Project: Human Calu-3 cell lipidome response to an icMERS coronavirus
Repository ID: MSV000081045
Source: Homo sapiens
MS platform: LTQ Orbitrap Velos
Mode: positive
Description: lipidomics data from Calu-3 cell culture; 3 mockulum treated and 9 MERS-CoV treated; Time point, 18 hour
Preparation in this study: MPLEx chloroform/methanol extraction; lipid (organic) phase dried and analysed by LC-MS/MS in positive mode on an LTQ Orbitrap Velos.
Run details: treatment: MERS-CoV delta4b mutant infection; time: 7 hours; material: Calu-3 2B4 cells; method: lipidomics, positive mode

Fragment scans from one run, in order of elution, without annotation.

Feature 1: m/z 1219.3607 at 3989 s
341.0122	421
355.0556	859
371.2089	778
429.2588	377
430.3414	331
445.1608	475
446.2637	396
1131.8406	999
1132.9479	582
1202.2145	326

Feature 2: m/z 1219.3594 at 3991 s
267.0362	364
355.1399	592
371.1359	547
429.1459	366
445.1584	546
446.2231	452
997.0839	405
1131.0074	999
1131.9940	689
1201.2919	313

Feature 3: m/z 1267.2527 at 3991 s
792.0181	178
1116.2487	255
1137.2192	197
1178.7540	276
1179.9402	763
1180.8186	230
1207.8707	343
1211.0671	318
1250.1554	999
1251.1200	597

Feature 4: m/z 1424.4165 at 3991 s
95.0846	47
256.9576	115
265.2522	39
274.9684	999
549.4865	83
550.4908	51
575.5022	372
576.5054	307
577.5107	42
603.5358	67

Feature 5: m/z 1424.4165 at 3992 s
549.5021	154
575.5381	331
576.5426	220
577.6653	159
603.6273	151
823.5226	420
849.5056	999
850.5369	749
851.5383	461
877.5580	409

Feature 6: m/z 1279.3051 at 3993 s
325.0254	431
341.0678	569
355.0679	826
356.1226	388
371.1398	999
429.0884	622
430.1026	384
445.0928	884
446.1574	365
1192.2615	943

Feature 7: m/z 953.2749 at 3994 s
91.1051	768
127.8586	774
146.9793	907
223.9489	938
266.3279	815
461.2392	999
499.5526	994
666.9288	902
797.1802	940

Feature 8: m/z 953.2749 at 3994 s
864.9956	570
865.9546	317
867.8344	521
868.7013	683
893.5462	999
894.7231	698
917.9346	465
922.8344	185
934.8778	672
935.9462	774

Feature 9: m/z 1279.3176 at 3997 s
341.0179	235
355.0574	349
371.1609	298
429.1655	292
445.1413	329
446.2355	218
1103.0524	249
1117.1675	299
1190.3186	240
1191.1528	999

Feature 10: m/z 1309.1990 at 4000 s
1101.0696	48
1115.1221	45
1188.2518	50
1189.1570	285
1276.5675	282
1277.2061	999
1277.8119	26
1293.2006	100

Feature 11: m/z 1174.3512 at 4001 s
93.0934	73
237.0785	999
238.0787	197
278.0787	70
428.9247	63
439.8590	65
609.4139	72
694.9969	63
791.4355	93
1027.8434	75

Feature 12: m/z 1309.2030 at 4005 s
1026.0814	21
1100.0759	49
1114.2037	48
1187.2167	53
1188.2128	276
1202.2523	26
1275.0769	70
1276.1643	999
1291.4028	26
1292.2712	143

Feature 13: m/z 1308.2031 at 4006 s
1025.0702	25
1099.1139	100
1113.0530	78
1187.0724	421
1201.1144	40
1274.5302	241
1275.1675	999
1276.1418	21
1291.0917	208

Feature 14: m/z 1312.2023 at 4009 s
1102.1641	27
1103.0701	62
1117.1212	63
1189.0446	31
1190.2646	126
1191.0753	437
1278.4860	223
1279.1758	999
1294.2382	45
1295.1499	310

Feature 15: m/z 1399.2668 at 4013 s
1175.0841	124
1188.1440	142
1189.1599	547
1263.1740	174
1276.4489	235
1277.2043	999
1292.3250	113
1293.1891	573
1351.2006	213
1365.1769	157

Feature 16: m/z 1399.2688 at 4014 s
1099.0823	58
1174.0258	86
1187.0751	106
1188.0823	493
1262.1416	138
1275.9840	999
1291.3982	87
1292.1373	502
1350.1326	159
1364.2639	87

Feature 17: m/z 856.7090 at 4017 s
184.0060	999
575.5433	32
592.5923	25
599.5895	22
601.5391	37
715.8584	38
796.8102	30
837.9979	20
839.0112	34

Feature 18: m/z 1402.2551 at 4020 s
1177.2365	84
1190.3184	136
1191.2333	283
1265.2040	171
1278.3539	217
1279.2271	999
1294.4976	133
1295.2781	371
1353.1630	237
1367.1234	180

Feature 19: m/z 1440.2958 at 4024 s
837.6320	699
849.6376	571
850.6229	613
851.7471	727
852.5631	637
864.5669	917
865.6538	999
877.5839	642
878.6934	597
1353.1061	559

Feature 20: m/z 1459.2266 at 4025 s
1175.0493	168
1248.2480	258
1249.1412	249
1323.0887	999
1336.9587	965
1353.2177	190
1411.2874	409
1425.3667	484
1427.2969	248
1443.5049	197

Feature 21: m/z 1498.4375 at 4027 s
601.6909	110
876.6002	105
877.5675	188
879.5543	662
880.5358	148
897.5929	999
898.6069	241
903.6378	97
904.6765	179
1215.8593	185

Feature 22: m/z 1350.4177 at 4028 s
355.1658	540
1189.3334	383
1247.2555	229
1260.1895	384
1263.2017	648
1266.7850	252
1291.1440	496
1292.9865	280
1333.3098	999
1334.1378	569

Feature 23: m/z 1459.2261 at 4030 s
1248.2083	202
1262.2422	140
1322.1788	215
1335.3143	233
1336.1555	999
1352.0370	383
1409.4666	120
1410.3196	355
1424.1229	370
1426.2472	82

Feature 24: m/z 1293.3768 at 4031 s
324.9589	324
341.0399	528
355.0640	983
356.0767	549
371.1050	999
429.0973	668
430.1109	345
445.2531	589
1205.8370	431
1276.2075	334

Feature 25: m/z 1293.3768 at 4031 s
341.0676	578
355.1669	991
371.0901	888
429.1279	818
430.1487	489
445.2033	999
446.2104	587
1205.0039	623
1206.0751	494
1275.4160	607

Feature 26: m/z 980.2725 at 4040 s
147.0653	290
149.0445	487
221.0839	844
225.0423	328
281.0504	999
299.0608	472
341.0169	914
355.0689	794
359.0276	404
415.0357	386

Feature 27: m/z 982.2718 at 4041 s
147.0652	430
149.0444	633
221.0838	976
225.0423	430
281.0501	999
299.0605	479
341.0168	821
343.0149	375
355.0688	743
359.0271	383

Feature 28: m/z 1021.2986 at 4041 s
613.6979	655
646.6445	413
659.7097	518
878.6752	624
936.7039	530
960.6649	726
962.0967	578
977.0704	517
1002.9951	731
1003.9474	999

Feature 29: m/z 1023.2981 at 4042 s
693.6341	208
805.4730	203
878.7111	244
880.8888	279
891.7098	273
964.1234	718
995.1224	255
1005.0811	622
1005.9788	999
1006.6917	300

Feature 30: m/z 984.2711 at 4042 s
149.0445	821
221.0838	974
281.0504	999
282.0511	531
283.0476	672
341.0168	663
342.0171	508
343.0148	726
355.0688	495
357.0666	623

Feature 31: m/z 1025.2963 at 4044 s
699.5182	266
803.1036	744
937.0838	935
938.1262	675
964.1252	288
964.8624	296
967.7994	495
995.8955	387
1007.1189	999
1008.0781	385

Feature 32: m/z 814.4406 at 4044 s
184.0728	981
207.9981	45
339.2886	575
367.3194	52
392.2918	46
395.3506	98
423.3822	245
451.4154	67
476.3851	133
814.4433	999

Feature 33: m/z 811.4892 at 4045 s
417.4401	496
418.5023	345
419.4816	380
435.4377	999
436.5148	771
437.4645	781
751.6065	465
752.6876	280
793.6813	256
794.4717	258

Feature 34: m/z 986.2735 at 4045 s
147.0654	489
149.0446	889
221.0840	970
223.0803	709
281.0499	702
282.0512	558
283.0475	999
343.0149	954
344.0148	513
357.0671	661

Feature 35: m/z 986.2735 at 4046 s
280.9996	77
282.9829	124
357.0472	79
431.0897	153
432.1005	125
433.0789	120
505.1313	95
506.1389	91
507.1170	116
986.2753	999

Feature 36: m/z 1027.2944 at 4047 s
906.1077	157
939.0408	514
939.9753	179
965.0535	159
967.2316	396
968.0591	283
991.2845	166
997.7637	173
1009.0261	999
1009.9982	729

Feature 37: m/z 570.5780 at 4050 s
371.3070	64
497.4305	43
510.4305	83
511.3230	120
535.5862	71
552.4872	311
553.5690	999
554.3983	43
562.1696	60
570.5840	840

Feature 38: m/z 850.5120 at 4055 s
146.9813	335
184.0726	999
398.9943	210
399.9942	293
400.9952	759
645.6132	164
673.9432	159
674.9452	391
764.8557	172
791.5889	462

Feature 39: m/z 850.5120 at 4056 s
183.9579	53
551.5436	45
576.6671	60
577.5451	82
790.6678	61
791.6195	999
807.6377	51
832.0959	46
832.8904	95
833.8347	47

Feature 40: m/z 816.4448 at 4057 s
183.9825	999
185.0094	79
477.4938	60
631.6549	107
675.7472	751
756.6765	95
757.6998	184
797.8872	198
798.8389	351
799.7012	198

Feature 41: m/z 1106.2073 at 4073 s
296.3307	58
297.3339	39
535.6003	22
552.6074	571
553.6100	999
554.6125	486
555.6146	54

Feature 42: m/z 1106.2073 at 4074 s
552.9576	863
553.6498	999
554.4415	346

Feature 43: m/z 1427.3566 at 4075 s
355.0725	118
356.1203	59
371.0846	85
429.0959	84
445.2277	84
577.6764	311
578.6600	70
850.4062	70
851.5862	999
852.6102	263

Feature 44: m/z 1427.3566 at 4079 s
355.1570	134
371.1220	134
577.5941	397
823.6519	105
824.5737	119
849.6234	104
850.6724	231
851.5771	999
852.6597	148
878.6149	144

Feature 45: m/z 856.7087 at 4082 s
183.9971	999
554.5031	22
580.7126	34
581.6615	58
592.5739	34
796.7919	23
838.0008	32
838.9345	49
839.7590	21

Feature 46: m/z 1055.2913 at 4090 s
147.0652	350
149.0444	591
221.0838	999
225.0423	401
281.0503	917
299.0607	393
341.0169	570
355.0687	858
356.0692	370
357.0668	301

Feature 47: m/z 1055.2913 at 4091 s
147.0652	362
149.0444	576
221.0837	996
225.0422	389
281.0501	925
282.0508	354
299.0605	461
341.0167	684
355.0685	999
356.0695	466

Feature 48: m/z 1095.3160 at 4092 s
630.6953	213
757.7401	245
808.5572	198
878.9542	207
1035.9120	226
1052.9222	189
1054.2755	236
1060.8228	354
1078.1619	999
1079.5297	525

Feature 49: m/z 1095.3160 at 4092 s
647.8147	177
901.1768	276
1007.0349	146
1008.0801	185
1035.2410	206
1037.6199	268
1053.2772	160
1060.1532	129
1077.0598	626
1078.1449	999

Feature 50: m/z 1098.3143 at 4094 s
286.9438	167
390.0193	233
719.5365	244
900.4957	344
949.0923	301
1013.1077	359
1038.3684	739
1079.9636	970
1081.4282	277
1098.3204	999

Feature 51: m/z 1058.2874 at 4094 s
149.0445	673
221.0837	999
281.0500	774
282.0506	407
283.0474	493
341.0165	488
343.0146	471
355.0687	601
356.0697	429
357.0668	632

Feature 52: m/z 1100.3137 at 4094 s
574.4378	191
853.0701	290
855.0901	241
1012.1533	251
1040.1300	345
1041.2378	240
1048.0471	264
1064.1096	242
1082.2483	999
1083.1195	858

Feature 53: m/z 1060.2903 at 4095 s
281.0344	323
283.0318	428
355.0920	500
356.0717	572
357.0587	999
358.0524	592
359.0551	454
431.1324	442
432.1144	342
505.1533	321

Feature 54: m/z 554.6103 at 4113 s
296.3308	336
297.3337	428
298.3373	51
300.3254	41
301.3289	45
535.6000	241
536.6028	63
554.6124	999

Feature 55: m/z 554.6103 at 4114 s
296.4713	259
297.4519	302
535.7969	999

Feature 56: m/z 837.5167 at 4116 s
340.0266	147
445.5364	571
463.5231	999
778.7390	69
820.0233	66
820.6340	70

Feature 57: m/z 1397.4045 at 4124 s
207.0671	116
225.0435	62
237.0785	999
238.0788	194
333.6557	63
651.9781	72
937.3414	69
1044.7878	72
1359.2928	65
1397.3993	129

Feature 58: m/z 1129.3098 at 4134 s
149.0444	582
221.0838	999
225.0422	469
281.0502	889
299.0606	416
341.0167	815
342.0173	356
355.0687	852
356.0692	436
359.0272	355

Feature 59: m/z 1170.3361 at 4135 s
429.1841	583
610.6358	967
727.5289	467
991.5354	514
1000.1889	859
1107.0847	490
1124.3928	462
1135.7209	603
1146.5599	501
1162.6965	999

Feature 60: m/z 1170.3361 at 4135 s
593.5499	216
611.8776	316
813.8333	369
852.0307	371
904.6345	247
1064.9464	356
1111.1332	223
1116.9304	224
1152.2677	526
1153.0151	999
